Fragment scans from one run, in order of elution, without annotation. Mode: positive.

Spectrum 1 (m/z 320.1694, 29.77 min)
100.0492 <61.1%> 101.0300 <41.4%> 109.0253 <58.1%> 125.0582 <65.7%> 143.0365 <53.0%>
161.0421 <44.8%> 168.0776 <30.1%> 176.8661 <61.2%> 183.9050 <35.5%> 188.8684 <45.2%>
200.0328 <44.8%> 211.0484 <40.7%> 216.0339 <100.0%> 240.8511 <34.4%>

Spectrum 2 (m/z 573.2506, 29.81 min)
113.0607 <2.5%> 141.0691 <2.0%> 175.0804 <3.2%> 195.0437 <3.4%> 253.0998 <2.0%>
271.1126 <6.2%> 278.1141 <2.2%> 325.1283 <2.6%> 343.1377 <31.6%> 344.1381 <13.8%>
485.1953 <2.0%> 501.2284 <17.0%> 502.2217 <5.1%> 573.2504 <100.0%>

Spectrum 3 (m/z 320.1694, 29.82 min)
100.0459 <100.0%> 100.1095 <6.2%> 101.0437 <30.4%> 102.9782 <8.0%> 103.0568 <9.1%>
116.9307 <10.3%> 120.9902 <12.1%> 124.0751 <17.9%> 177.9890 <29.8%> 202.9040 <45.1%>
212.0336 <14.1%> 213.0342 <11.9%> 214.0338 <10.0%> 233.9856 <12.9%>

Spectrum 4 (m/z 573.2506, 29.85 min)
117.0541 <2.1%> 133.0826 <1.9%> 163.0800 <2.4%> 253.1239 <3.6%> 271.1174 <3.6%>
272.1170 <2.2%> 325.1219 <3.0%> 343.1350 <29.6%> 344.1362 <11.9%> 348.7727 <2.2%>
485.1927 <3.3%> 501.2243 <15.7%> 502.2406 <5.5%> 573.2486 <100.0%>

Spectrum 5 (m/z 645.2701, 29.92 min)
325.1257 <42.0%> 326.8620 <9.5%> 343.1340 <35.5%> 344.1287 <8.4%> 415.1476 <12.1%>
433.8391 <5.7%> 501.2169 <13.0%> 502.2187 <4.7%> 573.2496 <78.7%> 574.2503 <77.7%>
575.2510 <17.0%> 584.9199 <5.0%> 639.3984 <4.8%> 645.2659 <100.0%>

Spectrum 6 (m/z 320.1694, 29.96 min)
100.0481 <100.0%> 111.0424 <13.8%> 118.9153 <12.4%> 125.0578 <22.7%> 126.0608 <18.2%>
131.8769 <10.2%> 146.0251 <16.5%> 155.0820 <13.1%> 179.0841 <10.3%> 184.8945 <9.1%>
202.9056 <40.2%> 211.0454 <6.2%> 214.0366 <11.1%> 216.0495 <16.5%>

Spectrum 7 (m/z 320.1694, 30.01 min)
100.0498 <100.0%> 101.0461 <25.6%> 109.0289 <17.6%> 113.0523 <25.9%> 125.0555 <40.3%>
127.0379 <26.5%> 156.8933 <19.3%> 170.0938 <36.1%> 175.0017 <38.7%> 180.9619 <17.9%>
186.0845 <19.0%> 197.9401 <19.8%> 216.0316 <33.0%> 273.8312 <30.5%>

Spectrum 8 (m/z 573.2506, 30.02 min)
101.0672 <2.3%> 125.0561 <3.6%> 133.0586 <2.1%> 225.0715 <2.1%> 253.1020 <4.3%>
264.1096 <2.4%> 271.1162 <1.9%> 325.1244 <2.5%> 343.1330 <27.2%> 344.1360 <5.7%>
485.1929 <2.1%> 501.2241 <21.0%> 502.2326 <6.1%> 573.2484 <100.0%>

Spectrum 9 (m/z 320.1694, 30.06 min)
100.0478 <100.0%> 105.0286 <12.3%> 128.8667 <19.0%> 141.8875 <16.6%> 142.9096 <32.3%>
143.0108 <39.5%> 146.0781 <18.4%> 161.0962 <13.4%> 167.0953 <11.6%> 171.1209 <15.3%>
176.9056 <14.1%> 184.9043 <13.5%> 210.0440 <19.4%> 248.0079 <19.3%>

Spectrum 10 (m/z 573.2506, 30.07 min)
125.0223 <2.6%> 157.0921 <2.3%> 253.1073 <7.2%> 271.1090 <3.7%> 272.1077 <4.1%>
343.1401 <32.3%> 344.1411 <6.6%> 345.1367 <4.3%> 412.7431 <4.6%> 429.2103 <2.5%>
486.2015 <3.0%> 501.2350 <13.5%> 503.2313 <2.7%> 573.2472 <100.0%>

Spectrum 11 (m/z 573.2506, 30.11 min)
164.9135 <2.0%> 230.1346 <2.6%> 253.0977 <1.4%> 271.1053 <6.5%> 308.0948 <1.9%>
325.1126 <2.2%> 343.1369 <24.9%> 344.1370 <5.9%> 390.8945 <1.4%> 485.1994 <1.9%>
501.2262 <10.9%> 502.2341 <1.4%> 503.2196 <1.4%> 573.2505 <100.0%>

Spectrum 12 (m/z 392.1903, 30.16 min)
100.0449 <100.0%> 105.0686 <21.6%> 165.0159 <49.3%> 170.9366 <10.0%> 184.1331 <20.9%>
191.1010 <9.7%> 198.8804 <11.7%> 216.8982 <43.2%> 244.8554 <19.9%> 260.8475 <19.7%>
269.7911 <14.0%> 273.1454 <15.3%> 310.8158 <16.3%> 310.8452 <11.0%>

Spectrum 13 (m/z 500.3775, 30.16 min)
109.1026 <58.2%> 117.0886 <52.5%> 131.0522 <23.1%> 133.0583 <100.0%> 149.0913 <30.0%>
173.0600 <49.6%> 179.9026 <20.3%> 228.9305 <21.1%> 241.8111 <16.5%> 252.0981 <20.1%>
281.1029 <37.6%> 316.1517 <51.6%> 403.1316 <14.5%> 483.9469 <19.1%>

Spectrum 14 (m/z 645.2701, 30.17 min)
267.0952 <8.5%> 325.1260 <37.5%> 326.1230 <16.1%> 343.1333 <24.6%> 344.1304 <15.9%>
344.9079 <8.8%> 415.1429 <10.0%> 416.1445 <6.4%> 501.2307 <6.7%> 573.2427 <89.6%>
574.2462 <29.6%> 575.2460 <12.8%> 587.2186 <8.4%> 645.2652 <100.0%>

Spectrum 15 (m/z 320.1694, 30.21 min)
100.0500 <100.0%> 103.9486 <16.6%> 117.0681 <42.3%> 125.0634 <19.0%> 135.0803 <14.4%>
140.9101 <30.3%> 144.9156 <16.9%> 145.0255 <15.6%> 151.9056 <22.1%> 162.9037 <32.5%>
187.0665 <22.9%> 202.0806 <51.6%> 207.0970 <35.7%> 228.8874 <39.1%>

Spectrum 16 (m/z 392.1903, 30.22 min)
100.0441 <68.2%> 109.9587 <32.7%> 141.0159 <37.0%> 147.0760 <14.3%> 149.0953 <19.7%>
200.8813 <20.4%> 205.0656 <48.1%> 210.9161 <17.2%> 212.8186 <14.1%> 233.0761 <100.0%>
241.1649 <16.3%> 248.8630 <24.9%> 260.8579 <19.7%> 339.0052 <17.9%>

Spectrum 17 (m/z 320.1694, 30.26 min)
100.0468 <100.0%> 109.0971 <10.3%> 114.8998 <14.5%> 116.9981 <58.7%> 125.1534 <11.1%>
136.9265 <12.5%> 145.0747 <15.3%> 150.9332 <13.5%> 160.0486 <12.5%> 164.8273 <12.5%>
196.0760 <17.3%> 198.8659 <19.8%> 200.9214 <22.4%> 202.9122 <13.9%>

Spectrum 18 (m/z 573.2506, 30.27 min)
144.0590 <1.3%> 191.0951 <1.7%> 199.0874 <2.2%> 226.0948 <1.5%> 253.1004 <2.1%>
271.1139 <8.8%> 325.1380 <3.3%> 343.1325 <34.8%> 344.1472 <3.1%> 345.1371 <4.0%>
485.1969 <2.2%> 501.2301 <12.7%> 502.2328 <2.0%> 573.2518 <100.0%>

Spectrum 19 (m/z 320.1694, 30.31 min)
100.0476 <100.0%> 113.9031 <21.4%> 125.0566 <70.0%> 126.9847 <26.8%> 133.0596 <14.2%>
148.9744 <18.1%> 156.9006 <15.7%> 170.8837 <16.7%> 176.8676 <15.5%> 179.0531 <12.4%>
198.9214 <17.8%> 202.9010 <18.6%> 214.8640 <45.2%> 215.8635 <13.6%>

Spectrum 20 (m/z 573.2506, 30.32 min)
253.0980 <2.1%> 271.1176 <3.8%> 289.1221 <2.4%> 299.1435 <3.1%> 325.1142 <1.9%>
330.1833 <2.4%> 343.1356 <36.3%> 344.1324 <5.4%> 485.1879 <2.9%> 501.2348 <21.2%>
502.2430 <4.5%> 504.2364 <2.8%> 517.2200 <2.2%> 573.2486 <100.0%>

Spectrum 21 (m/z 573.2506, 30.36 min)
114.0873 <1.8%> 165.0570 <1.9%> 253.1078 <2.9%> 271.1104 <5.2%> 342.8945 <4.1%>
343.1358 <38.0%> 344.1465 <8.3%> 369.1600 <2.0%> 457.1861 <1.8%> 485.2089 <2.5%>
501.2262 <15.4%> 502.2393 <3.9%> 503.2347 <2.3%> 573.2495 <100.0%>

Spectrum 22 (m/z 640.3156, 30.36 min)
100.0460 <100.0%> 101.0107 <15.4%> 101.0493 <10.5%> 107.0266 <8.5%> 121.0987 <5.5%>
143.0689 <7.2%> 155.0644 <5.3%> 286.1018 <5.5%> 460.7284 <7.1%> 504.6601 <8.3%>
573.2584 <15.9%> 574.2697 <7.5%> 582.6208 <6.3%> 583.2150 <5.7%>

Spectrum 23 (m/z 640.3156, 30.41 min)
100.0473 <100.0%> 101.0521 <8.9%> 113.0612 <6.1%> 118.0538 <6.1%> 119.0864 <6.1%>
166.0821 <7.4%> 225.0670 <10.7%> 233.0290 <5.3%> 246.1262 <5.1%> 249.1164 <6.4%>
331.1214 <11.2%> 391.8484 <6.1%> 573.2462 <10.7%> 574.2402 <5.7%>

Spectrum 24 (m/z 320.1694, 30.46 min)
100.0462 <100.0%> 100.9862 <11.3%> 101.0616 <20.9%> 104.9949 <55.8%> 117.0718 <20.5%>
121.0896 <24.8%> 122.0774 <26.4%> 125.0547 <24.9%> 137.9638 <13.9%> 154.8865 <14.7%>
186.9289 <29.6%> 202.9073 <16.3%> 218.8183 <29.7%> 257.0850 <15.8%>

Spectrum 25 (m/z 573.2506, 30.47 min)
157.0601 <3.6%> 201.0909 <2.3%> 253.1041 <2.8%> 271.1138 <9.3%> 289.1333 <1.7%>
313.0818 <1.9%> 343.1398 <26.4%> 344.1317 <6.4%> 345.1333 <2.6%> 359.1154 <2.6%>
501.2303 <18.1%> 502.2232 <4.4%> 529.1970 <4.0%> 573.2510 <100.0%>

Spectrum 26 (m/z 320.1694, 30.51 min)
100.0459 <100.0%> 101.0422 <13.4%> 128.0032 <10.5%> 131.0293 <15.0%> 135.0743 <20.3%>
147.0349 <9.2%> 149.0256 <11.1%> 154.0798 <7.4%> 161.1327 <8.4%> 184.8938 <46.6%>
200.9257 <10.9%> 202.9051 <59.4%> 230.0242 <15.8%> 269.9825 <11.4%>

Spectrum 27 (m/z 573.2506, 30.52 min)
259.1107 <3.2%> 271.1137 <4.8%> 272.1236 <1.8%> 290.8416 <1.6%> 299.0803 <2.3%>
325.1198 <6.0%> 343.1357 <38.8%> 343.7500 <1.6%> 414.1687 <2.2%> 429.8330 <2.3%>
431.1909 <1.6%> 501.2379 <10.9%> 503.2208 <2.9%> 573.2480 <100.0%>

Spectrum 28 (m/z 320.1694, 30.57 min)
100.0473 <100.0%> 101.0456 <43.0%> 118.9205 <14.4%> 121.0976 <19.4%> 125.0642 <22.4%>
128.8720 <20.5%> 128.9491 <51.8%> 141.9702 <16.1%> 146.0310 <23.5%> 154.0911 <19.2%>
172.9194 <45.0%> 184.8703 <33.6%> 202.9021 <38.1%> 220.9240 <30.6%>

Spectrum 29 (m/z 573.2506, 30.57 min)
126.9641 <4.7%> 172.0768 <2.2%> 246.1479 <3.8%> 253.1072 <3.1%> 271.1157 <4.8%>
343.1359 <45.8%> 344.1404 <8.7%> 345.1472 <4.6%> 455.1847 <2.0%> 457.2084 <2.7%>
485.1881 <2.8%> 501.2320 <12.8%> 502.2394 <7.0%> 573.2523 <100.0%>

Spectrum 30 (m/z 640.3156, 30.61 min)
100.0470 <100.0%> 101.0445 <6.4%> 125.0579 <8.8%> 133.0904 <11.9%> 165.0590 <9.5%>
213.1352 <6.3%> 215.0665 <10.7%> 338.1012 <6.6%> 418.2040 <5.6%> 450.7857 <5.6%>
467.9094 <5.4%> 525.1843 <5.7%> 563.3495 <11.3%> 585.2469 <7.3%>

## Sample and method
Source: Homo sapiens
Acquired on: 6530 QTOF
This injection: time: 0 h
Data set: sildenafil human invitro metabolites as time
Tags: sildenafil, metabolism
